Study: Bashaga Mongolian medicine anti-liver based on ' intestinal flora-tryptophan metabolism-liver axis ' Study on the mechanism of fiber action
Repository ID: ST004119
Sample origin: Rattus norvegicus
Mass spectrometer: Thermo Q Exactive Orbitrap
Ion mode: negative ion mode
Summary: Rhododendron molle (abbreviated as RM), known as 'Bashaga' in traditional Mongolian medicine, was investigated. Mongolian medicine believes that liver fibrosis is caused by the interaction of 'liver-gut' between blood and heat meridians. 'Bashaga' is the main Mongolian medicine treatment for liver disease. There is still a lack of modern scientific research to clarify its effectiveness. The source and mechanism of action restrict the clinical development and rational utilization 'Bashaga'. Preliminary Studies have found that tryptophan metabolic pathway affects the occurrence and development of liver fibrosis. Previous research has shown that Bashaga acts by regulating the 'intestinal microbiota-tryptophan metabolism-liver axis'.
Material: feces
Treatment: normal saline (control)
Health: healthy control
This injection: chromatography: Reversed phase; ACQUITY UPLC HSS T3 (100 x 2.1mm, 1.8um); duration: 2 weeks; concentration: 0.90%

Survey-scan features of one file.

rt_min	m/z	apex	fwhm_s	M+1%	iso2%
9.31	582.233	4.1e5	9	30	61
9.31	618.210	3.7e5	9	38	99
9.31	150.889	2.5e5	13	-	-
9.31	589.302	1.7e5	7	-	-
9.31	120.895	1.0e5	9	-	-
9.31	592.263	9.3e4	9	-	-
9.31	609.252	9.3e4	9	-	-
9.31	152.886	8.9e4	9	-	-
9.31	532.302	8.4e4	9	-	-
9.31	605.442	8.4e4	56	47	-
9.31	178.843	6.5e4	17	-	-
9.31	189.861	5.3e4	9	-	-
9.31	167.836	4.9e4	9	-	-
9.31	539.172	4.8e4	17	-	-
9.31	321.244	4.6e4	13	-	-
9.31	191.857	3.6e4	15	-	-
9.31	611.249	3.2e4	9	-	-
9.31	474.367	2.7e4	15	-	-
9.35	567.333	2.2e5	7	34	-
9.35	466.331	2.1e5	9	32	-
9.35	130.040	2.7e4	37	-	-
9.35	177.091	2.1e4	39	-	-
9.35	207.102	1.9e4	45	-	-
9.38	538.323	1.9e5	9	-	-
9.38	511.306	8.5e4	11	-	-
9.38	429.301	4.0e4	19	-	-
9.38	227.935	3.0e4	32	-	-
9.38	348.813	2.0e4	22	-	-
9.42	440.119	2.0e5	9	-	-
9.42	594.378	1.8e5	11	-	-
9.42	459.312	1.6e5	9	-	-
9.42	621.401	1.4e5	9	-	-
9.42	781.562	1.3e5	13	-	-
9.42	258.916	1.2e5	75	-	-
9.42	338.859	1.1e5	54	-	-
9.42	148.918	7.5e4	81	-	-
9.42	209.833	5.3e4	19	-	-
9.42	297.733	4.0e4	11	-	-
9.42	229.874	2.7e4	15	-	-
9.42	489.263	2.5e4	13	-	-
9.42	130.928	2.1e4	13	-	-
9.42	703.514	1.2e4	13	-	-
9.46	283.228	7.3e4	13	-	-
9.46	295.737	2.9e4	11	-	-
9.46	262.912	2.8e4	51	-	-
9.46	219.872	2.5e4	15	-	-
9.46	294.831	2.3e4	37	-	-
9.46	521.071	2.1e4	17	-	-
9.46	186.933	1.2e4	15	-	-
9.49	413.306	2.7e5	7	-	-
9.49	217.865	8.9e4	21	-	-
9.49	127.869	8.7e4	15	-	-
9.49	499.310	8.0e4	17	-	-
9.49	119.906	6.7e4	19	-	-
9.49	441.268	3.9e4	17	-	-
9.49	481.354	3.8e4	45	-	-
9.49	474.834	2.7e4	45	-	-
9.49	384.766	2.6e4	33	-	-
9.49	206.824	2.5e4	13	-	-
9.49	244.004	2.5e4	26	-	-
9.49	519.073	2.1e4	9	-	-
9.49	309.857	1.1e4	9	-	-
9.53	356.281	2.9e5	11	21	-
9.53	173.925	2.2e5	52	-	-
9.53	215.868	1.6e5	19	-	-
9.53	163.896	1.3e5	21	-	-
9.53	129.935	1.3e5	34	-	-
9.53	435.312	7.6e4	13	-	-
9.53	275.906	5.0e4	63	-	-
9.53	447.349	4.9e4	11	-	-
9.53	242.887	4.7e4	13	-	-
9.53	165.894	3.8e4	19	-	-
9.53	537.245	3.8e4	11	-	-
9.53	174.925	3.3e4	32	-	-
9.53	354.829	2.9e4	53	-	-
9.53	154.868	2.8e4	17	-	-
9.53	245.904	2.6e4	24	-	-
9.53	253.794	2.5e4	11	-	-
9.53	367.906	2.4e4	11	-	-
9.53	232.825	2.3e4	9	-	-
9.53	230.901	2.1e4	11	-	-
9.53	241.793	2.0e4	21	-	-
9.53	121.903	1.9e4	24	-	-
9.53	176.858	1.2e4	15	-	-
9.56	471.348	5.2e4	30	-	-
9.56	358.841	4.8e4	32	-	-
9.56	163.846	4.5e4	21	-	-
9.56	479.338	3.0e4	17	-	-
9.56	375.831	2.7e4	28	-	-
9.56	425.283	2.5e4	17	-	-
9.56	484.790	2.1e4	11	-	-
9.56	223.840	2.0e4	32	-	-
9.56	259.816	2.0e4	9	-	-
9.56	477.359	1.7e4	15	-	-
9.60	719.510	2.6e5	13	-	-
9.60	433.332	2.4e5	11	-	-
9.60	118.926	2.1e5	19	-	-
9.60	452.278	1.2e5	17	22	-
9.60	115.924	4.3e4	30	-	-
9.60	543.336	3.3e4	13	-	-
